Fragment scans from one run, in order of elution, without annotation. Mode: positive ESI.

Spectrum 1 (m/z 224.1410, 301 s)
strong (>30%): 93.0699 165.0547
medium (5-30%): 79.0550 97.9703 101.9506 121.0643 166.0590
weak (<5%): 119.0476 141.9588 142.9769

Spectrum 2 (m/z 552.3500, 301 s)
strong (>30%): 104.1065 184.0730 412.2104 534.3082
medium (5-30%): 131.0512 258.1087 413.2113 516.3054 534.3298 535.3105

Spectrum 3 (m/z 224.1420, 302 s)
strong (>30%): 93.0699 165.0550
medium (5-30%): 94.0770 97.9705 101.9496 119.0482 121.0654 141.9605 166.0588
weak (<5%): 60.0768

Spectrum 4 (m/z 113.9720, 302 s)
strong (>30%): 77.0402 83.9944 91.0049
medium (5-30%): 59.0731 65.0369 70.0648 99.0088 102.0533

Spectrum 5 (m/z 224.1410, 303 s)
strong (>30%): 93.0700 121.0654 165.0555
medium (5-30%): 79.0550 97.9689 101.9501 166.0585
weak (<5%): 137.9645 141.9648 142.9755

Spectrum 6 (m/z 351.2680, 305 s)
strong (>30%): 259.2082
medium (5-30%): 133.1016 135.1168 147.1191 149.1330 161.1351 175.1481 231.2111 241.1964 260.2107

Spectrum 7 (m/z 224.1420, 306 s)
strong (>30%): 93.0695 165.0547
medium (5-30%): 79.0554 97.9694 101.9496 121.0649 141.9611 142.9770 166.0582
weak (<5%): 91.0545

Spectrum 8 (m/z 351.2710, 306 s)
strong (>30%): 241.1954 259.2051
medium (5-30%): 121.1011 133.1022 135.1168 147.1187 149.1336 159.1175 161.1336 260.2079

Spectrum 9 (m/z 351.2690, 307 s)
strong (>30%): 259.2060
medium (5-30%): 121.1023 133.1020 135.1183 147.1164 159.1174 161.1341 175.1480 241.1956 260.2090

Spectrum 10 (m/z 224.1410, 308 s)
strong (>30%): 93.0704 121.0657 165.0554
medium (5-30%): 79.0554 91.0530 97.9696 101.9511 119.0502 166.0594
weak (<5%): 137.9639

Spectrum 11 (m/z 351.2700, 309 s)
strong (>30%): 241.1947 259.2054
medium (5-30%): 133.1021 135.1172 147.1170 149.1329 159.1163 161.1353 199.1492 260.2090

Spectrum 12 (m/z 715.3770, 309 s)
strong (>30%): 321.2225 553.3096 624.2524

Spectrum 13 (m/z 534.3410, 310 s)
strong (>30%): 184.0734 516.3082
medium (5-30%): 104.1074 498.2968 517.3120 518.3140
weak (<5%): 185.0788 258.1094 499.2952

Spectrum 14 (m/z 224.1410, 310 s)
strong (>30%): 93.0702 165.0557
medium (5-30%): 79.0539 101.9502 121.0649 166.0590 187.1323
weak (<5%): 91.0550 97.9680 141.9576

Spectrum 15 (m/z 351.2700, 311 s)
strong (>30%): 161.1329 241.1960 259.2057
medium (5-30%): 121.1011 135.1178 147.1177 149.1330 175.1489 231.2109 260.2099

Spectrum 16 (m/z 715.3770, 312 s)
strong (>30%): 715.3516
weak (<5%): 714.3536 715.4601

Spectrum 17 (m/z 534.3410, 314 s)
strong (>30%): 104.1075 184.0742 516.3087 517.3124
medium (5-30%): 498.2975 518.3146
weak (<5%): 105.1104 185.0767 499.3005

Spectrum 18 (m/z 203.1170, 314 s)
strong (>30%): 67.0548 84.0901 113.9624 121.0447 122.9621 124.9560 124.9652 147.0848 163.1093
medium (5-30%): 146.1052

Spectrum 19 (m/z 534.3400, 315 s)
strong (>30%): 104.1076 184.0737 516.3076 517.3105
medium (5-30%): 498.2971 518.3135
weak (<5%): 185.0757 499.3015

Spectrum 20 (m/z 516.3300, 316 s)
strong (>30%): 104.1074 184.0741
medium (5-30%): 185.0775 498.2955 499.3004
weak (<5%): 86.0970 105.1030 105.1134 209.1107 258.1089

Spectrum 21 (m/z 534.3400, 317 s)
strong (>30%): 184.0736 516.3080 517.3130
medium (5-30%): 104.1077 498.2994 518.3137
weak (<5%): 105.1083

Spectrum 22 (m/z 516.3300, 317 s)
strong (>30%): 104.1080 184.0724
medium (5-30%): 104.0993 227.1284 258.1023 290.1825 347.2135 395.1419 474.1597 498.3116

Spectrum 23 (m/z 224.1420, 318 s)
strong (>30%): 93.0701 165.0552
medium (5-30%): 79.0541 97.9688 101.9507 121.0656 166.0575
weak (<5%): 95.0858 142.9782 175.1478

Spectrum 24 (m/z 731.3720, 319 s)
strong (>30%): 604.2741 605.2418 605.2771 685.3085 686.3222 713.3436 715.3368
medium (5-30%): 645.2657 713.3097 714.3346

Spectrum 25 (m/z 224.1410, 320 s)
strong (>30%): 93.0710 121.0651 165.0555
medium (5-30%): 79.0544 97.9692 101.9508 166.0566 175.1465
weak (<5%): 91.0537 193.1636

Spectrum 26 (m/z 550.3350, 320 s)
strong (>30%): 104.1075 184.0745
medium (5-30%): 185.0762 229.1415 312.1249 422.2242 463.2693 516.3259 532.3033
weak (<5%): 299.1116

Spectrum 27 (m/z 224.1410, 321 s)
strong (>30%): 93.0710 165.0551
medium (5-30%): 79.0542 101.9495 121.0659 137.9642 166.0585 175.1505
weak (<5%): 81.0704 97.9698

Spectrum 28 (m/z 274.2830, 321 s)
strong (>30%): 88.0764 105.0707 106.0864 119.0862 133.0985 147.1169 159.1160 195.9335 234.2040 257.1886

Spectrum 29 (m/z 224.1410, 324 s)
strong (>30%): 93.0701 121.0651 165.0551
medium (5-30%): 79.0544 91.0537 101.9513 166.0586 175.1472 207.0314 208.0361

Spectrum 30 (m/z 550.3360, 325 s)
strong (>30%): 104.1069 184.0734 516.3060
medium (5-30%): 299.1096 424.2041 464.2407 514.2940 517.3111 532.3027 533.3034

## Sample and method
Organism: Camellia sinensis
Sample: material: green tea
Data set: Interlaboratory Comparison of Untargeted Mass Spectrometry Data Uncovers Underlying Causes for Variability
